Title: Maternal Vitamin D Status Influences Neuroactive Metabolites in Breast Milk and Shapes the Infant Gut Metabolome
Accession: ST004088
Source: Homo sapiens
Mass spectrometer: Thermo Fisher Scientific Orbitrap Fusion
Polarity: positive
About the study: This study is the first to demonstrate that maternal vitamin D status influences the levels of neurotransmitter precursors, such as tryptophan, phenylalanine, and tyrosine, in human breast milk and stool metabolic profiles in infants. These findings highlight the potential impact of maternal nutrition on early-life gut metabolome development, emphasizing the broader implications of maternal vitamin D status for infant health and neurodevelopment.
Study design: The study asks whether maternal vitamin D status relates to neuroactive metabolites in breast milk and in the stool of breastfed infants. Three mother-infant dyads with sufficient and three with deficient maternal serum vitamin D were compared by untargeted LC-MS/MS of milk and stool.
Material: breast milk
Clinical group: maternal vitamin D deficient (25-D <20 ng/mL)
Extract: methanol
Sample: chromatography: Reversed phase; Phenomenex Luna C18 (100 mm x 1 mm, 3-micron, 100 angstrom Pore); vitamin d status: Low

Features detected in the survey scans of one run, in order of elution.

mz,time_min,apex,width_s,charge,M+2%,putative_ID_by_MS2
241.0311,1.67,1.6e5,7,-,-,C6H13N2O4S2+
381.0784,1.69,5.1e6,6,1,6,
365.1053,1.69,1.4e6,6,1,2,
354.1082,1.69,3.3e5,5,2,-,
525.1655,1.69,1.5e5,6,2,-,
129.0546,1.69,1.4e5,7,-,-,
443.0477,1.69,1.4e5,6,1,10,
148.0604,1.70,1.8e6,3,-,-,
362.0971,1.70,2.3e5,6,2,-,
418.1552,1.71,2.1e5,8,1,-,
448.1656,1.72,2.0e5,7,1,-,
147.0764,1.73,4.8e5,11,1,-,
489.1921,1.73,3.8e5,10,1,4,C17H33N2O14+
130.0498,1.74,9.3e5,7,1,-,
490.1756,1.75,2.9e6,13,1,4,
148.0603,1.75,2.4e6,8,-,-,
132.0767,1.75,9.7e5,7,-,-,
432.1707,1.75,6.4e5,12,1,4,
462.1813,1.75,2.3e5,11,1,-,
149.0637,1.79,1.3e5,15,-,-,
184.0732,1.80,7.0e6,7,1,1,Phosphocholine; C5H15NO4P [M]+
129.0546,1.80,1.3e5,11,-,-,
258.1097,1.84,5.9e6,13,1,1,C8H21NO6P+
163.0600,1.84,4.0e6,27,1,-,
145.0495,1.84,2.1e6,9,1,1,
388.1810,1.84,1.0e6,22,1,2,
505.1757,1.84,1.9e5,25,1,-,
204.1230,1.84,1.8e5,2,-,-,
360.1500,1.85,3.8e5,41,1,-,
325.1124,1.89,1.1e7,28,1,2,
343.1229,1.89,1.1e7,29,1,2,
145.0495,1.89,2.1e6,19,-,-,
204.1229,1.89,8.5e5,3,-,-,Acetylcarnitine; C9H18NO4 [M]+
289.0917,1.89,2.0e5,27,1,-,C12H17O8+
271.0811,1.89,1.9e5,28,1,-,
307.1023,1.89,1.8e5,26,1,-,
386.1654,1.89,1.4e5,19,1,-,
181.0707,1.89,1.4e5,7,-,-,
127.0389,1.89,9.5e5,24,-,-,
185.0766,1.91,2.1e5,8,-,-,
116.0706,1.91,1.6e5,15,1,-,C5H10NO2+
204.1229,1.93,1.1e6,6,1,1,Acetylcarnitine; C9H18NO4 [M]+
309.1179,2.00,3.9e5,15,-,-,
471.1703,2.00,3.3e5,18,1,4,
489.1808,2.08,6.0e5,15,-,-,
512.1968,2.09,1.4e5,13,1,-,
460.2019,2.09,5.5e5,7,1,4,C17H34NO13+
118.0862,2.10,4.0e5,7,1,-,C5H12NO2+
362.0971,2.16,1.4e5,18,2,-,
418.1916,2.16,1.3e5,13,1,-,C15H32NO12+
541.1405,2.18,2.2e5,24,-,-,
370.5847,2.18,1.6e5,19,-,-,
542.1412,2.20,1.2e5,15,2,-,
370.0830,2.21,5.3e5,27,-,-,
371.0833,2.21,2.4e5,18,2,-,
442.0399,2.35,1.4e5,31,-,-,
172.9770,2.40,1.3e5,29,-,-,
310.1132,2.52,1.5e5,11,-,-,C11H20NO9+
129.0546,2.64,1.6e5,44,-,-,
167.0554,2.92,1.8e5,367,-,-,
129.0546,2.93,1.6e5,33,-,-,
634.2170,2.95,1.6e6,18,1,8,C23H40NO19+
344.5727,2.96,1.5e5,18,2,-,
123.0553,3.02,1.8e5,6,1,-,
454.1549,3.05,3.6e5,10,1,4,C17H28NO13+
169.0356,3.12,1.7e5,10,1,-,
512.1966,3.25,1.3e5,16,-,-,
370.0831,3.30,1.4e5,50,2,-,
182.0812,3.35,2.1e5,16,1,-,
129.0546,3.43,1.7e5,35,-,-,
132.1019,3.54,4.5e5,18,1,-,
291.9511,3.69,1.4e5,37,1,-,
129.0546,3.96,1.7e5,11,-,-,
129.0546,4.01,1.6e5,2,-,-,
129.0546,4.05,1.7e5,11,-,-,
129.0546,4.28,1.7e5,5,-,-,
129.0546,4.34,1.5e5,3,-,-,
129.0546,4.39,1.6e5,3,-,-,
129.0546,4.47,1.8e5,6,-,-,
129.0546,4.51,1.6e5,3,-,-,
129.0546,4.67,1.6e5,12,-,-,
645.7252,4.70,2.1e5,26,-,-,
129.0546,4.82,1.6e5,8,-,-,
129.0546,4.92,1.6e5,2,-,-,
129.0546,5.03,1.6e5,8,-,-,
129.0546,5.16,1.6e5,4,-,-,
129.0546,5.22,1.5e5,2,-,-,
129.0546,5.48,1.6e5,8,-,-,
129.0546,5.63,1.6e5,5,-,-,
129.0546,5.73,1.6e5,8,-,-,
129.0546,5.81,1.6e5,4,-,-,
129.0546,5.93,1.6e5,6,-,-,
129.0546,5.96,1.5e5,2,-,-,
129.0546,6.09,1.6e5,2,-,-,
129.0546,6.13,1.6e5,6,-,-,
129.0546,6.22,1.6e5,4,-,-,
129.0546,6.35,1.6e5,5,-,-,
129.0546,6.47,1.6e5,7,-,-,
129.0546,6.55,1.6e5,4,-,-,
129.0546,6.61,1.5e5,4,-,-,
129.0546,6.74,1.5e5,2,-,-,
129.0546,6.77,1.6e5,6,-,-,
141.9586,6.87,2.4e5,394,-,-,
129.0546,6.92,1.6e5,5,-,-,
129.0546,7.00,1.6e5,5,-,-,
166.0862,7.03,3.2e5,20,1,-,C9H12NO2+
120.0808,7.03,1.3e5,19,1,-,C8H10N+
129.0546,7.31,1.6e5,7,-,-,
129.0546,7.35,1.5e5,4,-,-,
129.0546,7.40,1.6e5,3,-,-,
129.0546,7.46,1.5e5,2,-,-,
129.0546,7.53,1.5e5,4,-,-,
129.0546,7.73,1.5e5,5,-,-,
129.0546,7.78,1.6e5,9,-,-,
129.0546,7.97,1.5e5,5,-,-,
129.0546,8.01,1.5e5,5,-,-,
129.0546,8.09,1.5e5,6,-,-,
129.0546,8.42,1.5e5,4,-,-,
129.0546,8.50,1.5e5,3,-,-,
129.0546,8.56,1.5e5,15,-,-,
129.0546,8.80,1.5e5,3,-,-,
179.0927,8.83,1.7e5,171,-,-,C8H11N4O+
129.0546,8.89,1.5e5,4,-,-,
129.0546,8.99,1.4e5,2,-,-,
129.0546,9.06,1.4e5,3,-,-,
129.0546,9.18,1.4e5,3,-,-,
129.0546,9.21,1.4e5,2,-,-,
129.0546,9.27,1.6e5,6,-,-,
129.0546,9.35,1.4e5,3,-,-,
129.0546,9.40,1.4e5,2,-,-,
129.0546,9.44,1.4e5,4,-,-,
113.9637,9.56,3.9e5,191,-,-,
129.0546,9.65,1.4e5,7,-,-,
220.1178,9.69,8.7e5,9,1,1,pantothenic acid; C9H17NO5 [M+H]+
195.1227,9.76,2.5e5,102,-,-,
188.0706,9.77,2.5e5,9,1,-,
205.0971,9.79,2.7e5,9,-,-,C11H13N2O2+
129.0546,9.79,1.4e5,6,-,-,
181.0720,9.80,1.6e5,8,1,-,
129.0546,9.86,1.4e5,9,-,-,
129.0546,10.08,1.3e5,3,-,-,
113.9637,10.23,3.9e5,53,-,-,
129.0546,10.24,1.4e5,8,-,-,
186.9562,10.40,3.3e5,128,-,-,
129.0546,10.44,1.3e5,5,-,-,
129.0546,10.52,1.3e5,2,-,-,
284.2066,10.54,5.2e5,11,-,-,
239.1488,10.54,4.9e5,14,1,2,
129.0546,10.61,1.3e5,10,-,-,
113.9637,10.63,3.9e5,19,-,-,
186.9562,10.68,3.4e5,9,-,-,
129.0546,10.82,1.4e5,7,-,-,
113.9637,10.86,3.9e5,6,-,-,
129.0546,10.97,1.3e5,7,-,-,
113.9637,11.00,3.8e5,24,-,-,
129.0546,11.04,1.3e5,6,-,-,
328.2328,11.05,6.1e5,10,1,-,
283.1750,11.05,5.8e5,9,1,1,
300.2016,11.05,2.2e5,9,1,-,C12H26O7 [M+NH4]+
129.0546,11.10,1.2e5,3,-,-,
129.0546,11.18,1.3e5,3,-,-,
129.0546,11.26,1.3e5,7,-,-,
186.9562,11.30,3.9e5,33,-,-,
113.9637,11.36,3.9e5,5,-,-,
158.9613,11.38,4.9e5,138,1,-,
186.9562,11.39,4.8e5,7,-,-,
344.2278,11.40,5.7e5,8,1,-,C14H30O8 [M+NH4]+
113.9637,11.40,4.2e5,3,1,-,
372.2589,11.41,8.8e5,8,1,2,
327.2012,11.41,7.4e5,8,1,-,
129.0546,11.42,1.5e5,13,-,-,
113.9637,11.43,4.1e5,5,1,-,
416.3731,11.44,3.2e5,420,1,-,
154.9902,11.46,2.4e5,92,-,-,
182.1903,11.53,2.6e5,8,1,-,
371.2269,11.68,4.8e5,9,1,-,
416.2850,11.70,5.0e5,8,1,4,
388.2538,11.70,4.5e5,9,1,3,
186.9562,11.81,3.9e5,8,-,-,
415.2534,11.92,4.3e5,9,-,-,
195.0877,11.92,1.4e5,161,-,-,
432.2799,11.96,4.6e5,8,-,-,
460.3111,11.96,3.8e5,8,1,4,
186.9562,12.05,3.9e5,13,-,-,
129.0546,12.05,1.2e5,6,-,-,
459.2794,12.15,3.7e5,9,1,4,
476.3059,12.16,3.8e5,8,1,4,
504.3372,12.16,2.7e5,9,1,4,
503.3056,12.35,2.7e5,9,1,6,
520.3320,12.36,2.9e5,8,1,5,C22H50NO12+
548.3633,12.36,2.0e5,8,1,6,
205.0794,12.37,2.5e5,8,1,4,
186.9562,12.38,4.1e5,18,-,-,
564.3581,12.53,1.8e5,9,1,8,C24H54NO13+
547.3318,12.54,1.7e5,9,1,6,
158.9613,12.60,4.5e5,154,-,-,
186.9562,12.60,4.1e5,15,-,-,
186.9562,12.70,4.2e5,4,-,-,
128.9508,12.73,1.4e5,538,-,-,
186.9562,12.81,4.2e5,6,-,-,
